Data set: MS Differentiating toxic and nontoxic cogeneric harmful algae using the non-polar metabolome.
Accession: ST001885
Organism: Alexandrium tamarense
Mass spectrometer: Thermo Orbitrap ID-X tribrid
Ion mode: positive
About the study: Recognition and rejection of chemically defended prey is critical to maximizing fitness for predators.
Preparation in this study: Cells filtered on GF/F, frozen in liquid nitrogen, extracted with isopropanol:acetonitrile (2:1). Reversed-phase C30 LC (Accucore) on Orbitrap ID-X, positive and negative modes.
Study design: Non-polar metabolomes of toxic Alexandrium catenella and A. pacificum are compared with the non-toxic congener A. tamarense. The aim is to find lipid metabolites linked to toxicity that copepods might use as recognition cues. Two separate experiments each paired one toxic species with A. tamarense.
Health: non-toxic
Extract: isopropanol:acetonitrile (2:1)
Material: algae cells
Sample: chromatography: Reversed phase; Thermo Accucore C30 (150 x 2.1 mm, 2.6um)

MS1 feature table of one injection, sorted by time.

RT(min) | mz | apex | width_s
1.66 | 840.568 | 1.4e6 | 4
1.66 | 556.406 | 3.2e5 | 3
1.67 | 796.542 | 2.4e6 | 3
1.67 | 421.233 | 1.1e6 | 3
1.67 | 512.379 | 4.4e5 | 3
1.67 | 443.288 | 3.2e5 | 3
1.68 | 752.516 | 3.1e6 | 3
1.68 | 205.086 | 1.3e6 | 3
1.68 | 868.469 | 6.2e5 | 3
1.68 | 748.542 | 4.3e5 | 4
1.68 | 994.537 | 3.9e5 | 7
1.68 | 301.141 | 1.3e6 | 3
1.68 | 354.984 | 1.1e6 | 3
1.68 | 704.516 | 6.8e5 | 3
1.68 | 324.217 | 4.2e5 | 3
1.68 | 468.353 | 3.5e5 | 4
1.68 | 150.027 | 3.5e5 | 4
1.69 | 660.489 | 1.2e6 | 4
1.69 | 422.303 | 4.0e5 | 6
1.70 | 616.463 | 2.1e6 | 4
1.71 | 576.410 | 2.6e6 | 3
1.72 | 532.384 | 2.4e6 | 3
1.72 | 1145.722 | 2.0e6 | 3
1.72 | 173.449 | 6.5e5 | 4
1.72 | 582.402 | 4.5e5 | 4
1.72 | 533.366 | 4.5e5 | 2
1.72 | 566.185 | 4.1e5 | 3
1.72 | 558.602 | 3.7e5 | 3
1.72 | 424.327 | 3.3e5 | 2
1.73 | 488.358 | 1.7e6 | 3
1.73 | 680.379 | 8.6e5 | 8
1.73 | 581.399 | 6.7e5 | 6
1.73 | 377.269 | 4.8e5 | 3
1.73 | 652.343 | 4.2e5 | 4
1.73 | 996.553 | 3.7e5 | 3
1.73 | 1122.670 | 3.6e5 | 2
1.74 | 401.287 | 2.4e6 | 3
1.74 | 445.314 | 1.4e6 | 3
1.74 | 489.340 | 8.3e5 | 3
1.74 | 512.416 | 7.3e5 | 4
1.74 | 598.395 | 5.7e5 | 4
1.74 | 173.448 | 5.7e5 | 4
1.75 | 468.389 | 2.3e6 | 3
1.75 | 646.395 | 1.3e6 | 5
1.75 | 444.332 | 9.7e5 | 4
1.75 | 423.332 | 8.1e5 | 3
1.75 | 561.304 | 5.7e5 | 3
1.75 | 674.426 | 5.5e5 | 3
1.75 | 343.253 | 5.5e5 | 4
1.75 | 467.302 | 5.2e5 | 4
1.75 | 800.604 | 4.5e5 | 4
1.75 | 685.500 | 4.0e5 | 3
1.75 | 409.274 | 3.8e5 | 4
1.75 | 495.333 | 3.6e5 | 3
1.75 | 408.368 | 3.6e5 | 2
1.75 | 480.426 | 3.3e5 | 2
1.75 | 588.374 | 3.2e5 | 4
1.76 | 422.384 | 1.4e6 | 3
1.76 | 357.261 | 1.4e6 | 3
1.76 | 466.410 | 8.9e5 | 2
1.76 | 520.384 | 6.6e5 | 3
1.76 | 560.380 | 6.4e5 | 4
1.76 | 713.282 | 3.6e5 | 3
1.76 | 452.395 | 3.2e5 | 3
1.77 | 308.280 | 2.2e6 | 3
1.77 | 313.235 | 7.3e5 | 3
1.77 | 596.343 | 5.5e5 | 2
1.77 | 752.473 | 5.0e5 | 5
1.77 | 724.442 | 4.0e5 | 6
1.77 | 436.400 | 3.4e5 | 3
1.78 | 321.242 | 4.1e5 | 2
1.78 | 384.311 | 3.7e5 | 3
1.80 | 692.416 | 2.9e6 | 6
1.80 | 664.384 | 1.4e6 | 11
1.80 | 669.340 | 5.5e5 | 7
1.80 | 476.358 | 1.4e6 | 3
1.80 | 708.411 | 1.1e6 | 6
1.80 | 482.332 | 8.1e5 | 3
1.80 | 641.420 | 6.5e5 | 6
1.80 | 514.374 | 4.3e5 | 3
1.80 | 487.288 | 4.2e5 | 3
1.80 | 303.253 | 3.8e5 | 3
1.81 | 660.411 | 5.0e5 | 8
1.81 | 590.400 | 4.1e5 | 3
1.81 | 709.356 | 3.9e5 | 4
1.81 | 568.387 | 3.4e5 | 4
1.82 | 544.363 | 1.7e6 | 3
1.82 | 698.426 | 3.4e5 | 8
1.83 | 524.361 | 5.3e5 | 3
1.83 | 746.526 | 4.2e5 | 3
1.83 | 1030.688 | 3.7e5 | 3
1.84 | 564.390 | 1.7e6 | 4
1.84 | 702.500 | 8.0e5 | 3
1.84 | 986.662 | 5.8e5 | 3
1.84 | 502.348 | 5.6e5 | 3
1.84 | 480.335 | 4.5e5 | 4
1.84 | 326.378 | 3.6e5 | 3
1.84 | 291.232 | 3.2e5 | 4
1.85 | 658.474 | 1.4e6 | 3
1.85 | 679.276 | 1.0e6 | 3
